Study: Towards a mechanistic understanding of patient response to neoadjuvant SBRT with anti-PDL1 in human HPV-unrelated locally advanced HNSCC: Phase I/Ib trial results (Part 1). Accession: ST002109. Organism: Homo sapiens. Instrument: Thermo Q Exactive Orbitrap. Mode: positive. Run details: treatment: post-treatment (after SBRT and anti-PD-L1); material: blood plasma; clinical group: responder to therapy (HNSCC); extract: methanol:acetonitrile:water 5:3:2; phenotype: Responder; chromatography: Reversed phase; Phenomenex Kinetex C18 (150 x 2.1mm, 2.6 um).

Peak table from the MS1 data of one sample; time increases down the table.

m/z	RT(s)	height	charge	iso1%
435.170	260	4.2e4	-	-
112.520	260	4.1e4	-	-
115.087	260	3.1e4	-	-
216.018	260	3.1e4	-	-
685.204	260	2.9e4	-	-
80.025	260	2.5e4	-	-
153.055	260	2.5e4	-	-
116.962	260	2.3e4	-	-
269.107	260	2.8e4	-	-
166.050	260	2.4e4	-	-
614.776	260	2.1e4	-	-
99.014	261	1.2e5	-	-
137.071	261	3.0e4	-	-
171.076	261	2.6e4	-	-
185.117	261	2.6e4	-	-
183.138	261	3.1e4	-	-
149.060	261	2.5e4	-	-
123.049	262	2.9e4	-	-
90.009	263	3.8e4	-	-
196.126	263	2.9e4	-	-
196.097	263	2.6e4	-	-
194.081	263	2.5e4	-	-
131.070	263	2.3e4	-	-
332.206	263	2.3e4	-	-
150.077	263	2.2e4	-	-
172.206	263	2.2e4	-	-
521.137	263	3.2e4	-	-
167.081	263	3.0e4	-	-
200.128	263	2.8e4	-	-
539.145	263	2.5e4	-	-
174.112	263	1.8e4	-	-
374.097	264	2.7e4	-	-
253.216	265	2.1e4	-	-
237.221	266	2.9e4	-	-
429.088	266	2.7e4	-	-
113.096	266	2.4e4	-	-
150.027	266	2.3e4	-	-
174.128	266	2.2e4	-	-
70.041	267	2.3e4	-	-
109.065	267	2.3e4	-	-
129.091	267	1.9e4	-	-
99.014	267	9.3e4	-	-
129.074	267	3.3e4	-	-
342.015	267	2.4e4	-	-
85.048	269	3.1e4	-	-
140.034	269	3.1e4	-	-
179.107	269	3.0e4	-	-
168.102	269	3.0e4	-	-
197.992	269	3.0e4	-	-
127.058	269	2.3e4	-	-
76.077	269	2.3e4	-	-
196.126	269	2.7e4	-	-
150.077	269	2.1e4	-	-
381.986	269	3.3e4	-	-
230.982	269	3.2e4	-	-
201.991	269	3.0e4	-	-
332.206	269	2.5e4	-	-
217.105	269	2.4e4	-	-
121.966	269	2.2e4	-	-
374.097	270	2.2e4	-	-
171.076	270	2.0e4	-	-
80.025	270	2.5e4	-	-
143.081	271	2.4e4	-	-
150.027	271	2.7e4	-	-
521.117	271	2.3e4	-	-
482.154	271	2.0e4	-	-
357.066	272	3.3e4	-	-
429.088	272	3.2e4	-	-
197.153	272	3.0e4	-	-
193.122	272	2.7e4	-	-
331.284	272	2.6e4	-	-
88.113	273	2.6e4	-	-
182.092	273	2.6e4	-	-
359.028	273	2.4e4	-	-
207.033	274	2.8e4	-	-
129.055	274	1.8e5	-	-
130.123	274	3.2e4	-	-
156.984	274	2.9e4	-	-
179.107	274	2.5e4	-	-
369.351	274	2.5e4	-	-
125.964	274	2.5e4	-	-
107.071	274	2.4e4	-	-
177.980	274	2.1e4	-	-
70.041	275	3.0e4	-	-
200.092	275	2.2e4	-	-
125.043	275	2.3e4	-	-
110.522	275	1.1e5	-	-
108.518	275	4.6e4	-	-
106.050	275	3.2e4	-	-
141.102	275	2.5e4	-	-
129.055	276	1.3e5	-	-
110.522	277	1.0e5	-	-
107.086	278	2.8e4	-	-
69.034	279	3.4e4	-	-
207.033	279	2.5e4	-	-
349.017	279	3.7e4	-	-
150.077	279	2.9e4	-	-
125.003	279	2.6e4	-	-
113.096	279	2.5e4	-	-
435.170	279	2.4e4	-	-
197.992	279	2.3e4	-	-
129.074	279	3.4e4	-	-
129.102	279	2.6e4	-	-
291.951	279	2.3e4	-	-
109.029	280	1.1e5	-	-
111.064	280	3.1e4	-	-
150.091	280	3.0e4	-	-
133.101	280	2.9e4	-	-
337.075	280	2.7e4	-	-
134.060	280	2.3e4	-	-
159.065	280	2.3e4	-	-
374.097	280	2.0e4	-	-
269.247	280	2.0e4	-	-
122.060	280	1.3e5	-	-
85.048	280	4.9e4	-	-
95.061	280	4.8e4	-	-
154.123	280	4.0e4	-	-
87.100	280	3.4e4	-	-
144.138	280	3.1e4	-	-
151.087	280	3.1e4	-	-
177.980	280	2.5e4	-	-
196.017	280	2.1e4	-	-
125.043	280	3.2e4	-	-
80.025	281	3.1e4	-	-
99.014	282	4.4e4	-	-
152.036	283	3.5e4	-	-
155.993	283	3.5e4	-	-
114.967	283	3.0e4	-	-
176.030	283	2.8e4	-	-
538.165	283	2.7e4	-	-
193.034	283	2.6e4	-	-
190.979	283	2.4e4	-	-
232.980	283	2.2e4	-	-
108.056	283	2.2e4	-	-
447.099	283	2.8e4	-	-
150.077	283	2.7e4	-	-
612.186	283	2.7e4	-	-
190.993	283	2.6e4	-	-
182.092	283	2.5e4	-	-
108.518	284	3.1e4	-	-
204.087	285	3.7e4	-	-
162.076	285	3.0e4	-	-
138.091	285	1.0e5	-	-
95.050	285	2.6e4	-	-
154.086	285	3.5e5	-	-
128.107	285	1.6e5	-	-
142.123	285	8.4e4	-	-
112.067	285	6.1e4	-	-
123.092	285	2.7e4	-	-
95.061	286	5.3e4	-	-
182.118	286	2.7e4	-	-
122.060	286	2.4e5	-	-
150.091	286	4.3e4	-	-
88.113	286	4.0e4	-	-
96.056	286	3.9e4	-	-
151.087	286	3.4e4	-	-
150.055	286	3.3e4	-	-
109.065	286	3.1e4	-	-
70.041	286	3.1e4	-	-
185.081	286	3.0e4	-	-
181.988	286	2.8e4	-	-
297.242	286	2.6e4	-	-
146.030	286	2.5e4	-	-
201.972	286	2.5e4	-	-
140.107	286	2.3e4	-	-
71.030	287	2.1e4	-	-
76.077	287	3.0e4	-	-
159.102	287	2.8e4	-	-
200.201	287	2.2e4	-	-
214.122	288	2.8e4	-	-
152.082	288	2.5e4	-	-
129.091	290	2.8e4	-	-
73.029	290	2.4e4	-	-
187.133	290	3.2e4	-	-
168.123	290	2.7e4	-	-
291.951	290	2.4e4	-	-
159.065	291	2.9e4	-	-
429.088	291	2.4e4	-	-
129.055	291	1.7e5	-	-
357.066	291	2.8e4	-	-
331.284	291	2.7e4	-	-
612.186	291	2.5e4	-	-
114.964	291	2.4e4	-	-
174.128	291	2.3e4	-	-
188.092	291	2.2e4	-	-
146.060	291	3.0e4	-	-
90.948	291	2.8e4	-	-
169.097	291	2.7e4	-	-
114.967	291	2.6e4	-	-
269.247	291	2.6e4	-	-
374.098	291	2.4e4	-	-
193.989	292	2.3e4	-	-
184.961	292	2.3e4	-	-
99.014	292	6.4e4	-	-
125.024	292	2.7e4	-	-
116.966	292	2.4e4	-	-
108.518	294	2.6e4	-	-
207.033	295	2.7e4	-	-
291.951	295	2.7e4	-	-
129.102	295	2.6e4	-	-
301.141	295	2.5e4	-	-
193.122	295	2.4e4	-	-
100.012	296	3.2e4	-	-
153.956	296	2.7e4	-	-
129.055	296	1.7e5	-	-
164.920	296	2.5e4	-	-
193.034	298	2.8e4	-	-
658.224	299	2.7e4	-	-
